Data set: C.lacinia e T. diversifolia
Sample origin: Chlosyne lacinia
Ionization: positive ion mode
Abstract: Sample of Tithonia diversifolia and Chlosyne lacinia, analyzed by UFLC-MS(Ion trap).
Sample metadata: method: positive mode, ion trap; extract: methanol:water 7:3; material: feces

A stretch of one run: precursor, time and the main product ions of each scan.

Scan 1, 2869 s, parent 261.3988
x=252.023 i=14, x=243.153 i=100, x=238.127 i=10, x=237.895 i=16, x=225.186 i=40, x=220.117 i=12, x=216.273 i=7, x=215.203 i=73, x=199.196 i=33, x=197.237 i=23, x=192.984 i=27, x=187.178 i=5, x=175.211 i=11, x=169.054 i=14, x=112.991 i=5

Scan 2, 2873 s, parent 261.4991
x=258.898 i=17, x=243.252 i=100, x=242.929 i=17, x=238.075 i=8, x=220.204 i=13, x=219.055 i=10, x=215.213 i=48, x=201.148 i=7, x=187.116 i=7, x=173.180 i=7, x=169.052 i=3

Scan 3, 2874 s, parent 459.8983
x=453.899 i=26, x=450.871 i=52, x=443.336 i=30, x=442.110 i=21, x=441.965 i=48, x=439.277 i=65, x=439.057 i=40, x=436.851 i=62, x=436.163 i=43, x=433.086 i=43, x=428.054 i=31, x=418.834 i=100, x=403.836 i=23, x=386.898 i=32, x=379.211 i=30, x=372.159 i=93, x=355.867 i=45, x=333.111 i=45, x=329.336 i=59, x=323.928 i=74, x=262.055 i=30, x=244.054 i=21

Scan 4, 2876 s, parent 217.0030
x=201.179 i=5, x=193.805 i=4, x=193.048 i=14, x=175.035 i=100, x=152.867 i=4, x=152.043 i=6

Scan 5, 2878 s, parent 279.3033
x=255.927 i=9, x=251.165 i=12, x=233.118 i=7, x=219.142 i=100, x=205.058 i=10, x=201.127 i=24, x=170.993 i=3, x=149.082 i=14

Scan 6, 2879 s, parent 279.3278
x=273.867 i=4, x=259.180 i=4, x=246.805 i=3, x=237.862 i=4, x=219.148 i=100, x=205.057 i=14, x=201.146 i=17, x=169.117 i=4, x=166.961 i=3, x=149.098 i=35

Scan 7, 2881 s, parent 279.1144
x=261.210 i=3, x=255.908 i=18, x=245.274 i=7, x=237.982 i=3, x=223.211 i=6, x=219.118 i=100, x=205.133 i=22, x=201.112 i=38, x=191.180 i=4, x=149.144 i=82, x=81.095 i=3

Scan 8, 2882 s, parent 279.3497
x=273.961 i=5, x=261.148 i=5, x=255.881 i=5, x=233.145 i=13, x=219.122 i=100, x=205.111 i=15, x=201.137 i=17, x=191.092 i=4, x=173.211 i=3, x=149.100 i=53

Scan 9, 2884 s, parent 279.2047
x=253.179 i=4, x=251.099 i=7, x=237.960 i=4, x=233.118 i=7, x=223.275 i=4, x=219.132 i=100, x=205.123 i=25, x=201.102 i=12, x=197.023 i=4, x=149.129 i=42

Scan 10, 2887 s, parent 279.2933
x=270.790 i=12, x=256.012 i=17, x=251.186 i=8, x=223.237 i=13, x=219.127 i=100, x=205.160 i=4, x=205.036 i=11, x=201.056 i=6, x=173.086 i=6, x=163.117 i=4, x=149.112 i=38

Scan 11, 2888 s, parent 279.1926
x=255.931 i=11, x=250.971 i=10, x=233.242 i=11, x=223.180 i=14, x=221.023 i=5, x=220.183 i=10, x=219.141 i=100, x=205.055 i=15, x=201.215 i=12, x=149.161 i=79

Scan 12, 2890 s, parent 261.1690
x=258.773 i=3, x=257.178 i=4, x=243.201 i=68, x=241.992 i=13, x=240.961 i=5, x=237.817 i=9, x=236.992 i=22, x=225.094 i=10, x=220.086 i=7, x=218.987 i=8, x=217.184 i=8, x=216.898 i=9, x=215.163 i=100, x=201.163 i=60, x=193.023 i=16, x=187.211 i=22

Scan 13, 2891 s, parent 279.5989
x=273.867 i=4, x=261.211 i=4, x=257.244 i=3, x=251.157 i=5, x=247.992 i=3, x=233.103 i=10, x=219.113 i=100, x=210.875 i=3, x=205.147 i=11, x=201.202 i=10, x=149.127 i=26

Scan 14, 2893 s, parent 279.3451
x=261.249 i=3, x=251.174 i=7, x=250.909 i=4, x=243.055 i=4, x=238.135 i=3, x=219.135 i=100, x=205.210 i=17, x=201.141 i=22, x=189.210 i=5, x=149.133 i=33

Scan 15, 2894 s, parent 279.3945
x=255.957 i=8, x=251.148 i=5, x=233.195 i=4, x=219.121 i=100, x=205.080 i=14, x=201.055 i=6, x=165.086 i=5, x=149.170 i=38

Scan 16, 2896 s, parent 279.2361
x=256.054 i=3, x=250.992 i=10, x=237.929 i=4, x=219.117 i=100, x=205.165 i=11, x=201.126 i=35, x=191.213 i=9, x=149.139 i=17

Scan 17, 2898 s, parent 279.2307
x=261.203 i=5, x=255.953 i=5, x=251.253 i=4, x=250.932 i=6, x=237.936 i=8, x=237.086 i=4, x=233.104 i=10, x=219.117 i=100, x=207.086 i=7, x=205.216 i=23, x=204.936 i=14, x=201.143 i=9, x=166.086 i=4, x=150.085 i=3, x=149.129 i=44

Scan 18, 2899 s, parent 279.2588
x=274.898 i=10, x=257.898 i=6, x=251.150 i=10, x=250.897 i=3, x=237.938 i=6, x=233.101 i=16, x=219.125 i=100, x=205.123 i=8, x=204.761 i=13, x=201.115 i=12, x=190.242 i=5, x=177.179 i=3, x=163.179 i=5, x=149.083 i=43

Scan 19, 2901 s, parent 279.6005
x=261.213 i=14, x=257.868 i=6, x=255.958 i=6, x=221.148 i=4, x=219.265 i=12, x=219.089 i=100, x=205.185 i=19, x=204.909 i=10, x=201.109 i=15, x=191.084 i=3, x=149.132 i=39

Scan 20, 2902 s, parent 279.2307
x=233.200 i=3, x=233.031 i=6, x=219.154 i=100, x=205.153 i=6, x=201.123 i=11, x=149.141 i=50

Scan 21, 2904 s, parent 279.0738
x=274.117 i=5, x=273.742 i=4, x=256.037 i=15, x=255.061 i=6, x=250.977 i=7, x=250.129 i=4, x=237.029 i=13, x=219.121 i=100, x=210.992 i=3, x=205.086 i=15, x=201.116 i=33, x=191.117 i=3, x=173.086 i=4, x=163.086 i=3, x=149.105 i=65

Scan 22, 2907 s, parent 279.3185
x=257.055 i=6, x=255.955 i=4, x=250.946 i=10, x=237.995 i=6, x=223.096 i=5, x=219.148 i=100, x=215.141 i=5, x=205.174 i=13, x=201.095 i=22, x=149.176 i=44

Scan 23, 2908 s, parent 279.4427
x=219.123 i=100, x=205.113 i=11, x=201.188 i=14, x=149.125 i=32

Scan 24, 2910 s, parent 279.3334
x=258.992 i=5, x=221.148 i=3, x=219.136 i=100, x=204.995 i=7, x=201.112 i=11, x=181.180 i=4, x=149.125 i=27

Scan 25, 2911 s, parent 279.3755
x=261.304 i=3, x=251.003 i=6, x=243.148 i=10, x=233.117 i=4, x=219.124 i=100, x=205.120 i=12, x=201.096 i=10, x=167.072 i=6, x=149.120 i=31

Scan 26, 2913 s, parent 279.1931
x=256.020 i=9, x=251.245 i=4, x=233.117 i=5, x=219.142 i=100, x=205.137 i=19, x=201.149 i=15, x=149.096 i=54

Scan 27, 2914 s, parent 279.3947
x=261.273 i=5, x=255.055 i=3, x=250.994 i=13, x=238.951 i=4, x=233.148 i=4, x=221.242 i=3, x=219.095 i=100, x=205.147 i=16, x=204.895 i=7, x=201.141 i=37, x=191.091 i=3, x=149.138 i=40

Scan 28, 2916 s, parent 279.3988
x=255.974 i=6, x=243.150 i=7, x=223.086 i=3, x=219.094 i=100, x=205.215 i=23, x=204.816 i=4, x=201.246 i=9, x=201.092 i=20, x=191.130 i=5, x=149.088 i=36

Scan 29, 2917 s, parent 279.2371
x=250.988 i=9, x=223.139 i=7, x=219.127 i=100, x=218.055 i=4, x=205.111 i=22, x=201.102 i=21, x=149.123 i=60

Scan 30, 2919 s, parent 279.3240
x=277.305 i=4, x=256.062 i=4, x=221.143 i=4, x=219.121 i=100, x=205.153 i=22, x=201.128 i=20, x=198.992 i=4, x=195.930 i=5, x=149.114 i=24
